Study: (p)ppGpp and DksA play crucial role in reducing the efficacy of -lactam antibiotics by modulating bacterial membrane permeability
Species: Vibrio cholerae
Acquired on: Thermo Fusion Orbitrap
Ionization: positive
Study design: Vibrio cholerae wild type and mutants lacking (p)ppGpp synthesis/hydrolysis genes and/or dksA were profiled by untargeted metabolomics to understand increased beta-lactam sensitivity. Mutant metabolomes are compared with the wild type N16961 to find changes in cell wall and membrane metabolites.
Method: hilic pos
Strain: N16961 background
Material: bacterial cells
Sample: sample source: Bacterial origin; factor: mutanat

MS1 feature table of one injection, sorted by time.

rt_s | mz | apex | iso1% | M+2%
460 | 388.8040 | 5.8e3 | - | -
460 | 544.7397 | 5.3e3 | - | -
460 | 442.7387 | 5.3e3 | - | -
460 | 108.0557 | 4.4e3 | - | -
462 | 136.0618 | 4.0e4 | - | -
462 | 200.8939 | 3.0e4 | - | -
462 | 324.8244 | 2.8e4 | - | -
462 | 96.9219 | 1.9e4 | - | -
462 | 131.1180 | 1.7e4 | - | -
462 | 376.2595 | 1.7e4 | - | -
462 | 316.8112 | 1.5e4 | - | -
462 | 399.1446 | 1.1e4 | - | -
462 | 260.8498 | 1.1e4 | - | -
462 | 111.0554 | 9.1e3 | - | -
462 | 334.7772 | 8.0e3 | - | -
462 | 366.8220 | 7.4e3 | - | -
462 | 424.7806 | 7.1e3 | - | -
462 | 570.7633 | 7.0e3 | - | -
462 | 484.2543 | 6.6e3 | - | -
462 | 364.8428 | 6.6e3 | - | -
462 | 318.8033 | 5.9e3 | - | -
462 | 654.7460 | 5.8e3 | - | -
462 | 236.8835 | 4.7e3 | - | -
462 | 450.8044 | 4.7e3 | - | -
462 | 522.7579 | 4.4e3 | - | -
462 | 630.7194 | 4.4e3 | - | -
462 | 344.8399 | 4.3e3 | - | -
462 | 196.8701 | 4.3e3 | - | -
462 | 116.0529 | 4.2e3 | - | -
463 | 282.8396 | 2.3e4 | - | -
463 | 296.3061 | 2.2e4 | - | -
463 | 340.7983 | 2.1e4 | - | -
463 | 344.2657 | 2.0e4 | - | -
463 | 300.8631 | 1.1e4 | - | -
463 | 314.2173 | 1.0e4 | - | -
463 | 127.1231 | 1.0e4 | - | -
463 | 380.7909 | 6.8e3 | - | -
463 | 302.8424 | 6.4e3 | - | -
463 | 532.8076 | 6.0e3 | - | -
463 | 670.7201 | 5.6e3 | - | -
463 | 247.1653 | 5.5e3 | - | -
463 | 560.7138 | 5.0e3 | - | -
463 | 562.7110 | 4.7e3 | - | -
463 | 195.1225 | 4.6e3 | - | -
463 | 604.6958 | 4.5e3 | - | -
465 | 203.2230 | 2.4e4 | - | -
465 | 180.9040 | 2.1e4 | - | -
465 | 276.8187 | 1.6e4 | - | -
465 | 218.8600 | 1.3e4 | - | -
465 | 432.2382 | 1.1e4 | - | -
465 | 334.7824 | 1.0e4 | - | -
465 | 336.7744 | 9.0e3 | - | -
465 | 342.7958 | 8.7e3 | - | -
465 | 318.8084 | 8.3e3 | - | -
465 | 548.7815 | 6.6e3 | - | -
465 | 263.2489 | 6.4e3 | - | -
465 | 476.7312 | 6.2e3 | - | -
465 | 284.8378 | 5.9e3 | - | -
465 | 289.1412 | 5.7e3 | - | -
465 | 602.7116 | 5.0e3 | - | -
465 | 590.7791 | 4.6e3 | - | -
465 | 478.7285 | 4.4e3 | - | -
465 | 546.7367 | 4.4e3 | - | -
465 | 422.8016 | 4.3e3 | - | -
467 | 74.0966 | 3.1e4 | - | -
467 | 148.6567 | 9.7e3 | - | -
467 | 98.9190 | 9.5e3 | - | -
467 | 398.7567 | 9.0e3 | - | -
467 | 276.2534 | 8.2e3 | - | -
467 | 222.1125 | 6.2e3 | - | -
467 | 586.7377 | 5.4e3 | - | -
467 | 414.2156 | 5.0e3 | - | -
467 | 298.8709 | 4.9e3 | - | -
467 | 115.0503 | 4.2e3 | - | -
469 | 278.8159 | 8.3e3 | - | -
469 | 270.8027 | 5.4e3 | - | -
469 | 392.7413 | 5.2e3 | - | -
469 | 524.7552 | 4.6e3 | - | -
469 | 169.0374 | 4.5e3 | - | -
469 | 125.0710 | 4.5e3 | - | -
470 | 316.8371 | 9.0e3 | - | -
470 | 400.7542 | 7.0e3 | - | -
470 | 356.8296 | 6.2e3 | - | -
470 | 415.2117 | 6.2e3 | - | -
470 | 434.3128 | 5.6e3 | - | -
470 | 564.7555 | 5.5e3 | - | -
470 | 374.7956 | 5.5e3 | - | -
470 | 536.6872 | 5.5e3 | - | -
470 | 402.7987 | 5.2e3 | - | -
470 | 410.7069 | 5.1e3 | - | -
470 | 300.8116 | 4.6e3 | - | -
470 | 378.7723 | 4.2e3 | - | -
472 | 274.8265 | 2.1e4 | - | -
472 | 216.8678 | 1.6e4 | - | -
472 | 158.9220 | 1.2e4 | - | -
472 | 156.0768 | 1.2e4 | - | -
472 | 297.0583 | 7.9e3 | - | -
472 | 416.7283 | 6.1e3 | - | -
472 | 268.8055 | 5.6e3 | - | -
472 | 474.6867 | 5.4e3 | - | -
472 | 315.2122 | 5.3e3 | - | -
472 | 84.0809 | 5.2e3 | - | -
472 | 376.7749 | 5.0e3 | - | -
474 | 74.0966 | 3.2e4 | - | -
474 | 350.7512 | 1.2e4 | - | -
474 | 352.7484 | 1.1e4 | - | -
474 | 576.6877 | 6.6e3 | - | -
474 | 452.7048 | 6.5e3 | - | -
474 | 318.8164 | 6.3e3 | - | -
474 | 238.8626 | 5.7e3 | - | -
474 | 112.0758 | 5.2e3 | - | -
474 | 221.1536 | 4.2e3 | - | -
474 | 380.8167 | 4.2e3 | - | -
476 | 162.8995 | 2.3e4 | - | -
476 | 215.2230 | 1.3e4 | - | -
476 | 175.1329 | 9.3e3 | - | -
476 | 354.7459 | 6.7e3 | - | -
476 | 414.7308 | 6.5e3 | - | -
476 | 502.7549 | 5.4e3 | - | -
476 | 382.7960 | 5.2e3 | - | -
476 | 221.1384 | 5.0e3 | - | -
476 | 450.7076 | 4.5e3 | - | -
477 | 394.2895 | 2.6e4 | - | -
477 | 356.7722 | 1.3e4 | - | -
477 | 152.0918 | 8.8e3 | - | -
477 | 254.8365 | 8.4e3 | - | -
477 | 234.8914 | 7.7e3 | - | -
477 | 358.7698 | 6.6e3 | - | -
477 | 210.8469 | 6.5e3 | - | -
477 | 550.6639 | 5.8e3 | - | -
477 | 611.1849 | 5.6e3 | - | -
477 | 372.3191 | 5.4e3 | - | -
477 | 552.6611 | 5.3e3 | - | -
477 | 315.2531 | 5.1e3 | - | -
477 | 540.7290 | 4.7e3 | - | -
477 | 440.7546 | 4.3e3 | - | -
479 | 332.7851 | 1.4e4 | - | -
479 | 263.2493 | 9.0e3 | - | -
479 | 138.0663 | 7.7e3 | - | -
479 | 276.8239 | 7.4e3 | - | -
479 | 328.7692 | 6.2e3 | - | -
479 | 514.7053 | 5.5e3 | - | -
479 | 494.7026 | 4.7e3 | - | -
479 | 312.7953 | 4.6e3 | - | -
479 | 466.1405 | 4.4e3 | - | -
479 | 336.7879 | 4.3e3 | - | -
481 | 292.7926 | 1.6e4 | - | -
481 | 298.8136 | 1.4e4 | - | -
481 | 294.7899 | 1.1e4 | - | -
481 | 368.7224 | 1.0e4 | - | -
481 | 348.7591 | 9.5e3 | - | -
481 | 271.1307 | 9.2e3 | - | -
481 | 284.7795 | 7.9e3 | - | -
481 | 195.1227 | 7.6e3 | - | -
481 | 518.7288 | 5.4e3 | - | -
481 | 394.7462 | 5.0e3 | - | -
481 | 134.0635 | 4.9e3 | - | -
483 | 286.7766 | 8.7e3 | - | -
483 | 685.2034 | 5.1e3 | - | -
483 | 526.6377 | 4.3e3 | - | -
485 | 332.8109 | 8.0e3 | - | -
485 | 580.7296 | 5.7e3 | - | -
485 | 418.7726 | 5.0e3 | - | -
486 | 175.1329 | 1.1e4 | - | -
486 | 350.7566 | 8.2e3 | - | -
486 | 426.6812 | 4.9e3 | - | -
486 | 578.6850 | 4.6e3 | - | -
486 | 432.7022 | 4.5e3 | - | -
488 | 358.9801 | 1.3e4 | - | -
488 | 366.7251 | 8.6e3 | - | -
488 | 592.6616 | 4.2e3 | - | -
490 | 133.1336 | 8.5e3 | - | -
490 | 370.7199 | 5.6e3 | - | -
490 | 86.0966 | 5.5e3 | - | -
490 | 554.7057 | 5.0e3 | - | -
490 | 226.1590 | 4.5e3 | - | -
490 | 200.1281 | 4.5e3 | - | -
492 | 270.8105 | 7.8e3 | - | -
492 | 346.7404 | 7.0e3 | - | -
492 | 286.2377 | 6.9e3 | - | -
492 | 330.7665 | 6.0e3 | - | -
492 | 430.7048 | 4.5e3 | - | -
492 | 428.6783 | 4.2e3 | - | -
493 | 392.7489 | 5.5e3 | - | -
493 | 556.7032 | 5.1e3 | - | -
495 | 89.1075 | 3.3e4 | - | -
495 | 572.6771 | 4.5e3 | - | -
497 | 442.6550 | 6.0e3 | - | -
497 | 172.8514 | 5.7e3 | - | -
497 | 372.3191 | 5.7e3 | - | -
497 | 227.1754 | 5.6e3 | - | -
497 | 306.7401 | 5.2e3 | - | -
497 | 200.1838 | 4.8e3 | - | -
497 | 136.0757 | 4.1e3 | - | -
499 | 250.8653 | 9.7e3 | - | -
499 | 390.7695 | 8.2e3 | - | -
499 | 236.8315 | 5.3e3 | - | -
499 | 466.6815 | 5.0e3 | - | -
499 | 530.6793 | 4.8e3 | - | -
499 | 404.6992 | 4.6e3 | - | -
499 | 596.7033 | 4.1e3 | - | -
501 | 196.8779 | 2.1e4 | - | -
501 | 308.7844 | 4.7e3 | - | -
501 | 752.5733 | 4.1e3 | - | -
502 | 492.7052 | 5.2e3 | - | -
502 | 594.6591 | 5.1e3 | - | -
502 | 293.1959 | 4.3e3 | - | -
504 | 174.8960 | 1.8e4 | - | -
504 | 263.2492 | 7.4e3 | - | -
504 | 152.8883 | 6.5e3 | - | -
504 | 274.2459 | 5.1e3 | - | -
504 | 392.7670 | 4.6e3 | - | -
504 | 510.6767 | 4.1e3 | - | -
506 | 302.7456 | 7.3e3 | - | -
506 | 272.8080 | 5.1e3 | - | -
506 | 358.7122 | 4.4e3 | - | -
506 | 331.0449 | 4.1e3 | - | -
508 | 133.0972 | 5.7e3 | - | -
508 | 305.2516 | 4.3e3 | - | -
509 | 118.0864 | 1.5e4 | - | -
509 | 260.1969 | 7.3e3 | - | -
509 | 145.1336 | 4.9e3 | - | -
509 | 263.0171 | 4.3e3 | - | -
511 | 280.9833 | 1.6e4 | - | -
511 | 207.0507 | 1.2e4 | - | -
511 | 356.9131 | 9.1e3 | - | -
511 | 338.9419 | 7.1e3 | - | -
511 | 195.1225 | 6.3e3 | - | -
511 | 414.8716 | 6.1e3 | - | -
511 | 336.9495 | 6.1e3 | - | -
511 | 185.0687 | 5.6e3 | - | -
511 | 125.1074 | 5.5e3 | - | -
511 | 428.8485 | 5.0e3 | - | -
513 | 128.0707 | 2.1e4 | - | -
513 | 99.0918 | 1.8e4 | - | -
513 | 296.9572 | 1.5e4 | - | -
513 | 354.9159 | 1.2e4 | - | -
513 | 223.0246 | 1.1e4 | - | -
513 | 265.0093 | 9.6e3 | - | -
513 | 298.9546 | 8.1e3 | - | -
513 | 282.9806 | 6.7e3 | - | -
513 | 85.0649 | 6.7e3 | - | -
513 | 340.9392 | 6.6e3 | - | -
513 | 430.8458 | 6.1e3 | - | -
513 | 98.0714 | 5.4e3 | - | -
513 | 372.8870 | 5.4e3 | - | -
513 | 370.8897 | 4.6e3 | - | -
515 | 84.0809 | 4.6e4 | - | -
515 | 191.0767 | 5.1e3 | - | -
516 | 72.0809 | 4.6e4 | - | -
516 | 117.1023 | 1.2e4 | - | -
516 | 100.0758 | 1.1e4 | - | -
516 | 189.1598 | 9.0e3 | - | -
516 | 129.1023 | 5.7e3 | - | -
518 | 127.0979 | 4.8e4 | - | -
518 | 112.0870 | 2.1e4 | - | -
518 | 213.0749 | 1.6e4 | - | -
518 | 70.0653 | 1.5e4 | - | -
518 | 129.1136 | 1.0e4 | - | -
518 | 232.1656 | 9.0e3 | - | -
518 | 235.0568 | 8.5e3 | - | -
518 | 251.0308 | 7.5e3 | - | -
518 | 115.0867 | 7.2e3 | - | -
518 | 148.1082 | 6.5e3 | - | -
518 | 137.0459 | 5.9e3 | - | -
518 | 482.4053 | 4.4e3 | - | -
520 | 146.0925 | 8.4e3 | - | -
520 | 145.1085 | 8.3e3 | - | -
520 | 81.0700 | 4.6e3 | - | -
520 | 80.9480 | 4.2e3 | - | -
520 | 241.2162 | 4.1e3 | - | -
522 | 234.8339 | 1.3e4 | - | -
522 | 116.0529 | 6.1e3 | - | -
524 | 144.1383 | 5.2e3 | - | -
524 | 104.0788 | 5.0e3 | - | -
524 | 295.2130 | 4.8e3 | - | -
525 | 572.6774 | 5.6e3 | - | -
525 | 179.1278 | 5.4e3 | - | -
525 | 466.6816 | 5.1e3 | - | -
525 | 378.6751 | 5.1e3 | - | -
525 | 332.7852 | 4.2e3 | - | -
527 | 195.1227 | 6.9e3 | - | -
527 | 306.2721 | 5.2e3 | - | -
527 | 191.1278 | 4.2e3 | - | -
529 | 468.6789 | 6.4e3 | - | -
529 | 242.2843 | 6.3e3 | - | -
529 | 382.2812 | 4.8e3 | - | -
529 | 380.6724 | 4.7e3 | - | -
529 | 434.3128 | 4.7e3 | - | -
531 | 312.7615 | 5.0e3 | - | -
531 | 694.6155 | 4.1e3 | - | -
532 | 344.7432 | 7.7e3 | - | -
532 | 542.6115 | 5.0e3 | - | -
534 | 236.8315 | 5.2e3 | - | -
534 | 137.1074 | 4.7e3 | - | -
534 | 398.6440 | 4.5e3 | - | -
534 | 167.0485 | 4.3e3 | - | -
534 | 438.3791 | 4.2e3 | - | -
536 | 228.8180 | 9.7e3 | - | -
536 | 309.2277 | 9.6e3 | - | -
536 | 374.7439 | 5.7e3 | - | -
536 | 176.0931 | 5.5e3 | - | -
538 | 272.8077 | 5.1e3 | - | -
538 | 538.1625 | 4.8e3 | - | -
538 | 167.1067 | 4.4e3 | - | -
541 | 410.7203 | 5.8e3 | - | -
541 | 251.9811 | 4.7e3 | - | -
543 | 420.6730 | 6.1e3 | - | -
543 | 221.1384 | 6.0e3 | - | -
543 | 248.7814 | 5.6e3 | - | -
543 | 746.5651 | 4.2e3 | - | -
545 | 292.7980 | 7.4e3 | - | -
545 | 214.8500 | 6.2e3 | - | -
545 | 268.1041 | 6.1e3 | - | -
545 | 362.7144 | 5.4e3 | - | -
545 | 528.6819 | 4.8e3 | - | -
545 | 255.2319 | 4.2e3 | - | -
547 | 392.2878 | 4.5e3 | - | -
548 | 364.7331 | 9.1e3 | - | -
548 | 203.0811 | 7.3e3 | - | -
548 | 366.7307 | 7.0e3 | - | -
550 | 568.6352 | 5.9e3 | - | -
550 | 377.2630 | 4.5e3 | - | -
552 | 283.2129 | 1.7e4 | - | -
552 | 243.2320 | 4.7e3 | - | -
552 | 358.7121 | 4.1e3 | - | -
554 | 334.7903 | 9.0e3 | - | -
554 | 386.6940 | 8.1e3 | - | -
554 | 360.7093 | 7.2e3 | - | -
554 | 532.5618 | 4.3e3 | - | -
555 | 212.8518 | 2.1e4 | - | -
555 | 408.7411 | 6.5e3 | - | -
555 | 610.6331 | 5.2e3 | - | -
555 | 274.2459 | 5.1e3 | - | -
557 | 460.6264 | 6.1e3 | - | -
557 | 172.8514 | 4.8e3 | - | -
557 | 642.5679 | 4.5e3 | - | -
559 | 444.6525 | 4.9e3 | - | -
559 | 347.3158 | 4.3e3 | - | -
559 | 486.6504 | 4.3e3 | - | -
559 | 658.5414 | 4.2e3 | - | -
561 | 165.0509 | 2.0e4 | - | -
561 | 228.2322 | 1.4e4 | - | -
561 | 382.6990 | 1.0e4 | - | -
561 | 276.2533 | 8.1e3 | - | -
561 | 134.0635 | 4.2e3 | - | -
561 | 457.2716 | 4.2e3 | - | -
562 | 448.6763 | 4.2e3 | - | -
564 | 86.0602 | 4.8e3 | - | -
564 | 300.8117 | 4.6e3 | - | -
566 | 203.0811 | 1.0e4 | - | -
566 | 263.2493 | 9.9e3 | - | -
566 | 570.6797 | 5.8e3 | - | -
566 | 262.9780 | 4.7e3 | - | -
566 | 494.6056 | 4.5e3 | - | -
566 | 534.7029 | 4.4e3 | - | -
566 | 548.6508 | 4.3e3 | - | -
566 | 200.1281 | 4.2e3 | - | -
568 | 286.7845 | 8.3e3 | - | -
568 | 520.6295 | 4.8e3 | - | -
568 | 306.7872 | 4.3e3 | - | -
570 | 421.3225 | 5.0e3 | - | -
571 | 293.1959 | 4.4e3 | - | -
573 | 195.1227 | 6.5e3 | - | -
573 | 158.0965 | 5.3e3 | - | -
573 | 125.0710 | 5.2e3 | - | -
573 | 454.6051 | 4.5e3 | - | -
573 | 400.7280 | 4.1e3 | - | -
575 | 544.6559 | 4.4e3 | - | -
575 | 436.7441 | 4.4e3 | - | -
577 | 137.0459 | 7.4e3 | - | -
578 | 263.2492 | 8.9e3 | - | -
578 | 598.7011 | 4.2e3 | - | -
580 | 304.7480 | 6.4e3 | - | -
580 | 288.7819 | 5.5e3 | - | -
580 | 568.6352 | 4.7e3 | - | -
582 | 195.1226 | 6.9e3 | - | -
582 | 251.2047 | 6.3e3 | - | -
582 | 442.6549 | 5.3e3 | - | -
582 | 408.6261 | 4.8e3 | - | -
584 | 213.1849 | 4.8e3 | - | -
584 | 392.2878 | 4.7e3 | - | -
584 | 251.9811 | 4.5e3 | - | -
584 | 440.6577 | 4.1e3 | - | -
584 | 288.2250 | 4.1e3 | - | -
586 | 113.0711 | 4.7e3 | - | -
586 | 538.1628 | 4.6e3 | - | -
586 | 634.6595 | 4.2e3 | - | -
587 | 272.8080 | 4.7e3 | - | -
589 | 484.6529 | 6.0e3 | - | -
589 | 370.7199 | 5.0e3 | - | -
589 | 694.5183 | 4.6e3 | - | -
589 | 542.6116 | 4.6e3 | - | -
589 | 554.7058 | 4.1e3 | - | -
591 | 171.1492 | 4.6e4 | - | -
591 | 484.5561 | 4.3e3 | - | -
593 | 392.6518 | 4.7e3 | - | -
593 | 560.6298 | 4.4e3 | - | -
594 | 94.9297 | 4.1e4 | - | -
594 | 195.1228 | 7.3e3 | - | -
